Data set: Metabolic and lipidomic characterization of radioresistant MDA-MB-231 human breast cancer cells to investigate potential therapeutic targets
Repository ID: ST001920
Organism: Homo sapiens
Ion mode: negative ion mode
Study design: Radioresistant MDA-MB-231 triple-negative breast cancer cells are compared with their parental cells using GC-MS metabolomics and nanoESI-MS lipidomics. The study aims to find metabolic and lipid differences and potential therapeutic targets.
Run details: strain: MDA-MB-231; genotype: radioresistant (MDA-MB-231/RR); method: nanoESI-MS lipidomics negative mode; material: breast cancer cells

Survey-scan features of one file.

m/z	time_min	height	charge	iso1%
535.0	0.43	8.3e3	-	-
563.8	0.43	1.2e4	-	-
564.7	0.43	9.7e3	-	-
789.1	0.43	8.7e3	-	-
807.7	0.43	8.4e3	-	-
785.2	0.43	8.0e3	-	-
535.1	0.44	8.1e3	-	-
760.7	0.44	7.6e3	-	-
586.5	0.44	7.4e3	-	-
786.7	0.44	9.4e3	-	-
578.2	0.44	7.6e3	-	-
788.1	0.44	1.3e4	-	-
537.1	0.44	1.2e4	-	-
747.5	0.44	7.5e3	-	-
584.9	0.44	1.5e4	-	-
564.9	0.45	1.3e4	-	-
759.7	0.45	8.3e3	-	-
807.8	0.45	7.9e3	1	69
592.1	0.45	7.5e3	-	-
885.7	0.45	1.1e4	-	-
594.3	0.46	1.2e4	-	-
808.1	0.46	7.6e3	-	-
610.1	0.46	7.4e3	-	-
583.0	0.46	7.4e3	-	-
786.3	0.46	1.6e4	1	46
594.2	0.46	1.2e4	-	-
583.0	0.47	8.8e3	-	-
584.9	0.47	1.3e4	-	-
561.9	0.47	7.7e3	-	-
788.5	0.47	1.4e4	1	56
586.7	0.47	9.0e3	-	-
785.4	0.47	1.1e4	-	-
787.9	0.47	8.7e3	-	-
584.5	0.48	1.3e4	-	-
885.5	0.48	1.1e4	1	64
616.1	0.48	8.3e3	-	-
785.7	0.48	1.4e4	-	-
760.1	0.48	9.3e3	-	-
594.1	0.49	1.3e4	1	46
596.2	0.49	7.5e3	-	-
760.2	0.49	9.9e3	-	-
537.1	0.49	1.1e4	-	-
561.9	0.50	8.9e3	-	-
585.2	0.50	1.5e4	-	-
562.5	0.50	9.5e3	-	-
616.0	0.50	9.2e3	-	-
596.3	0.50	7.9e3	-	-
565.1	0.50	1.3e4	-	-
563.8	0.50	1.0e4	-	-
787.3	0.50	1.0e4	-	-
578.1	0.51	9.2e3	-	-
608.7	0.51	7.7e3	-	-
747.5	0.51	7.5e3	-	-
586.2	0.51	8.0e3	-	-
563.8	0.51	1.3e4	-	-
788.1	0.51	1.1e4	-	-
786.0	0.52	1.5e4	-	-
885.6	0.52	1.1e4	-	-
566.3	0.52	9.6e3	1	52
747.7	0.52	7.9e3	-	-
563.0	0.52	1.7e4	-	-
562.5	0.52	1.0e4	-	-
584.2	0.52	9.2e3	-	-
760.1	0.52	8.9e3	-	-
537.1	0.53	1.3e4	-	-
786.0	0.53	1.6e4	-	-
563.6	0.53	8.3e3	-	-
564.2	0.54	1.4e4	-	-
585.0	0.54	1.4e4	-	-
747.5	0.54	7.5e3	1	74
594.3	0.54	1.3e4	-	-
536.9	0.55	1.3e4	-	-
807.9	0.55	7.5e3	-	-
761.2	0.55	7.2e3	-	-
562.9	0.55	1.7e4	-	-
807.9	0.55	7.8e3	-	-
786.3	0.55	1.3e4	-	-
534.8	0.56	8.1e3	-	-
558.7	0.56	7.2e3	-	-
562.3	0.56	8.7e3	-	-
616.2	0.56	8.6e3	-	-
564.7	0.56	1.0e4	-	-
807.5	0.56	7.6e3	-	-
760.4	0.57	9.4e3	-	-
584.8	0.57	1.4e4	-	-
537.1	0.57	1.4e4	-	-
535.3	0.57	9.5e3	-	-
565.4	0.58	1.1e4	-	-
616.0	0.58	7.9e3	-	-
536.5	0.58	8.5e3	-	-
584.4	0.59	1.0e4	-	-
584.9	0.59	1.4e4	-	-
788.2	0.59	1.2e4	-	-
759.8	0.59	7.2e3	-	-
535.1	0.59	1.0e4	-	-
807.7	0.59	8.2e3	-	-
566.4	0.59	7.9e3	-	-
785.4	0.60	8.2e3	-	-
610.5	0.60	8.7e3	-	-
608.4	0.60	7.2e3	-	-
564.9	0.60	1.3e4	-	-
537.0	0.60	1.3e4	1	28
566.1	0.61	1.1e4	-	-
564.3	0.61	1.2e4	-	-
565.8	0.61	7.7e3	-	-
563.0	0.61	1.8e4	-	-
586.9	0.61	8.3e3	-	-
586.0	0.61	7.9e3	-	-
539.1	0.62	7.2e3	-	-
562.0	0.62	8.9e3	-	-
596.2	0.62	7.3e3	-	-
578.1	0.62	8.0e3	-	-
787.7	0.63	9.2e3	-	-
561.8	0.63	7.8e3	-	-
584.8	0.63	1.5e4	-	-
537.3	0.63	1.2e4	-	-
785.4	0.63	9.8e3	-	-
594.2	0.63	1.2e4	-	-
610.7	0.63	7.7e3	-	-
561.1	0.63	7.4e3	-	-
562.7	0.63	1.5e4	-	-
564.0	0.64	1.3e4	-	-
565.0	0.64	1.4e4	-	-
760.1	0.64	8.2e3	-	-
585.6	0.64	1.1e4	-	-
788.3	0.65	1.1e4	-	-
759.9	0.65	7.5e3	-	-
608.9	0.65	7.6e3	-	-
535.2	0.65	9.2e3	-	-
787.1	0.66	8.5e3	-	-
584.7	0.66	1.3e4	-	-
535.8	0.66	7.4e3	-	-
609.9	0.66	7.5e3	-	-
582.9	0.66	7.3e3	-	-
586.9	0.66	9.1e3	-	-
561.1	0.66	7.4e3	-	-
788.3	0.67	1.1e4	-	-
885.6	0.67	9.0e3	-	-
786.3	0.68	1.2e4	-	-
596.2	0.68	7.2e3	-	-
789.0	0.68	7.7e3	1	40
586.1	0.68	9.0e3	-	-
563.7	0.68	1.0e4	-	-
594.1	0.70	1.2e4	-	-
584.6	0.70	1.3e4	-	-
612.1	0.70	8.0e3	-	-
562.8	0.70	1.6e4	-	-
535.0	0.70	9.5e3	-	-
594.4	0.71	9.2e3	-	-
583.0	0.71	8.3e3	-	-
563.1	0.71	1.8e4	-	-
537.0	0.71	1.3e4	-	-
788.2	0.71	1.2e4	-	-
561.0	0.71	8.3e3	-	-
565.2	0.72	1.5e4	-	-
562.3	0.72	8.8e3	-	-
610.5	0.72	7.7e3	-	-
596.1	0.72	7.4e3	-	-
535.2	0.73	8.7e3	-	-
585.8	0.73	8.2e3	-	-
564.8	0.73	1.1e4	-	-
585.0	0.73	1.5e4	-	-
584.5	0.74	1.3e4	-	-
561.7	0.74	8.7e3	-	-
885.5	0.74	8.7e3	-	-
564.8	0.75	1.3e4	-	-
535.0	0.75	8.8e3	-	-
566.1	0.75	9.3e3	-	-
536.6	0.75	7.7e3	-	-
564.4	0.75	1.1e4	-	-
785.4	0.75	8.5e3	-	-
583.2	0.75	7.4e3	-	-
807.8	0.75	7.4e3	-	-
616.1	0.75	7.2e3	-	-
787.4	0.75	9.1e3	-	-
594.1	0.76	1.2e4	-	-
788.2	0.76	1.2e4	-	-
608.2	0.76	9.1e3	-	-
612.1	0.76	7.4e3	-	-
785.5	0.76	1.0e4	-	-
747.6	0.76	7.4e3	-	-
585.3	0.77	1.3e4	-	-
610.3	0.77	8.7e3	-	-
561.7	0.77	7.9e3	-	-
807.5	0.77	7.8e3	-	-
612.2	0.78	7.2e3	-	-
610.7	0.78	8.7e3	-	-
747.6	0.78	7.9e3	-	-
887.6	0.78	7.3e3	-	-
537.2	0.78	1.2e4	-	-
787.2	0.78	9.0e3	-	-
885.6	0.78	1.1e4	-	-
562.2	0.78	1.0e4	-	-
566.2	0.78	8.2e3	-	-
564.0	0.79	1.2e4	-	-
586.1	0.79	8.7e3	-	-
615.9	0.79	8.5e3	-	-
562.9	0.80	1.4e4	-	-
565.1	0.80	1.3e4	1	59
786.8	0.80	9.2e3	-	-
